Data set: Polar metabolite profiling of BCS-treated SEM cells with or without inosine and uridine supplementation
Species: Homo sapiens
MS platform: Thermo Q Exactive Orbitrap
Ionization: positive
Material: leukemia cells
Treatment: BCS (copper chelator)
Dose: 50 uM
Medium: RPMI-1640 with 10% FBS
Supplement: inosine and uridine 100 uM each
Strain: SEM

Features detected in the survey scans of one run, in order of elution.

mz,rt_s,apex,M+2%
221.003,536,1.3e5,-
142.050,536,1.2e5,-
368.315,536,9.8e4,-
279.070,537,4.0e5,-
298.039,537,3.6e5,-
352.320,537,2.8e5,-
130.055,537,2.5e5,-
321.045,537,2.4e5,-
329.047,537,2.4e5,-
148.109,537,2.3e5,-
263.002,537,2.0e5,-
321.064,537,1.9e5,-
433.330,537,1.4e5,-
410.128,537,1.3e5,-
193.159,537,1.2e5,-
325.042,538,3.8e5,-
400.253,538,1.9e5,-
734.567,538,1.5e5,-
114.091,540,4.2e5,-
246.116,540,1.6e5,-
163.075,540,1.5e5,-
275.134,540,1.5e5,-
106.086,540,1.3e5,-
238.092,540,1.1e5,-
163.133,540,1.0e5,-
205.082,541,2.9e5,-
663.453,541,2.3e5,-
810.598,541,2.2e5,-
732.551,541,1.7e5,-
280.162,541,1.1e5,-
281.139,541,1.1e5,-
353.047,541,9.7e4,-
163.112,541,9.3e4,-
100.039,541,8.4e4,-
302.086,542,2.4e5,-
746.604,542,1.9e5,-
462.092,542,1.5e5,-
245.194,542,1.5e5,-
295.211,542,1.4e5,-
292.113,542,1.1e5,-
450.018,543,4.0e5,-
462.361,543,2.0e5,-
412.389,543,2.0e5,-
444.331,543,1.3e5,-
190.107,543,1.3e5,-
290.268,543,1.3e5,-
491.032,543,1.2e5,-
202.180,543,1.1e5,-
166.086,543,9.6e4,-
203.062,543,8.1e4,-
270.102,544,2.3e5,-
377.166,544,1.9e5,-
212.043,544,1.6e5,-
152.034,544,1.3e5,-
708.487,544,1.1e5,-
570.457,544,8.0e4,-
625.114,545,3.9e5,-
405.009,545,3.6e5,-
354.336,545,2.8e5,-
331.065,545,2.7e5,-
134.117,545,1.3e5,-
264.054,545,1.3e5,-
630.069,547,8.6e5,-
335.058,547,5.7e5,-
652.051,547,2.6e5,-
762.593,547,2.2e5,-
445.382,547,1.3e5,-
392.118,547,1.2e5,-
260.053,548,2.5e5,-
379.027,548,1.2e5,-
121.069,548,9.3e4,-
184.089,549,3.5e5,-
615.153,549,2.8e5,-
422.035,549,2.8e5,-
457.303,549,2.7e5,-
308.097,549,2.6e5,-
227.183,549,2.6e5,-
170.117,549,2.0e5,-
277.055,549,1.9e5,-
340.027,549,1.9e5,-
166.127,549,1.8e5,-
602.156,549,1.6e5,-
395.995,549,1.5e5,-
193.159,549,1.3e5,-
277.199,549,1.2e5,-
758.567,549,1.1e5,-
81.045,549,1.0e5,-
128.107,549,8.8e4,-
168.065,550,3.7e5,-
649.464,550,3.2e5,-
309.226,550,3.0e5,-
173.201,550,2.7e5,-
721.505,550,2.0e5,-
72.044,550,1.9e5,-
324.058,550,1.5e5,-
187.080,550,1.4e5,-
442.037,550,1.4e5,-
514.121,550,1.2e5,-
166.084,550,1.0e5,-
144.065,551,6.4e5,-
184.005,551,5.2e5,-
166.078,551,3.6e5,-
86.096,551,2.9e5,-
166.014,551,2.1e5,-
188.092,551,1.6e5,-
175.148,551,1.2e5,-
488.124,551,1.2e5,-
368.118,551,1.2e5,-
126.055,552,2.0e5,-
167.068,552,1.8e5,-
265.103,552,1.1e5,-
97.028,552,1.1e5,-
284.097,552,8.6e4,-
276.090,553,2.9e5,-
178.123,553,2.8e5,-
276.118,553,2.7e5,-
347.097,553,1.5e5,-
151.096,553,1.4e5,-
351.092,553,1.3e5,-
279.090,553,8.9e4,-
348.069,555,4.4e5,-
301.066,555,3.1e5,-
490.140,555,2.3e5,-
198.185,555,1.8e5,-
364.056,555,1.7e5,-
198.149,555,1.6e5,-
703.573,555,1.4e5,-
127.039,555,1.3e5,-
111.008,555,1.1e5,-
149.058,555,1.1e5,-
214.099,555,8.6e4,-
233.065,556,6.9e5,-
255.064,556,3.0e5,-
365.105,556,2.6e5,-
417.044,556,2.5e5,-
144.029,556,1.5e5,-
384.094,556,1.5e5,-
174.128,556,1.3e5,-
182.045,556,1.2e5,-
384.295,556,8.5e4,-
412.088,557,2.8e5,-
323.060,557,2.2e5,-
194.054,557,1.7e5,-
218.066,557,1.5e5,-
197.044,557,1.4e5,-
128.071,557,1.4e5,-
156.029,558,8.3e5,-
307.065,558,8.1e5,-
757.086,558,3.5e5,-
243.049,558,2.6e5,-
424.088,558,2.2e5,-
160.060,558,1.9e5,-
426.123,558,1.8e5,-
373.074,558,1.6e5,-
159.029,558,1.3e5,-
410.373,558,1.3e5,-
208.169,558,1.3e5,-
138.019,558,1.1e5,-
422.337,558,1.1e5,-
110.024,558,1.0e5,-
71.939,558,9.9e4,-
112.039,559,8.6e5,-
215.055,559,5.5e5,-
314.107,559,3.1e5,-
214.180,559,1.9e5,-
178.071,559,1.9e5,-
100.039,559,1.3e5,-
184.096,559,1.2e5,-
450.053,559,1.0e5,-
325.076,560,7.6e5,-
446.094,560,6.7e5,-
129.018,560,6.3e5,-
128.034,560,6.2e5,-
384.076,560,6.2e5,-
132.029,560,4.0e5,-
137.046,560,3.3e5,-
175.023,560,3.1e5,-
235.092,560,3.0e5,-
211.045,560,2.9e5,-
271.044,560,2.6e5,-
113.023,560,2.4e5,-
219.057,560,1.8e5,-
207.061,560,1.8e5,-
187.071,560,1.7e5,-
164.143,560,1.6e5,-
444.134,560,1.6e5,-
232.101,560,1.5e5,-
197.056,560,1.5e5,-
524.105,560,1.4e5,-
445.097,560,1.3e5,-
281.140,560,1.3e5,-
297.134,560,1.2e5,-
225.080,560,1.2e5,-
189.051,560,1.2e5,-
411.092,560,1.2e5,-
734.567,560,1.1e5,-
481.099,560,1.0e5,-
188.128,560,9.5e4,-
228.071,562,7.9e5,-
349.054,562,6.1e5,-
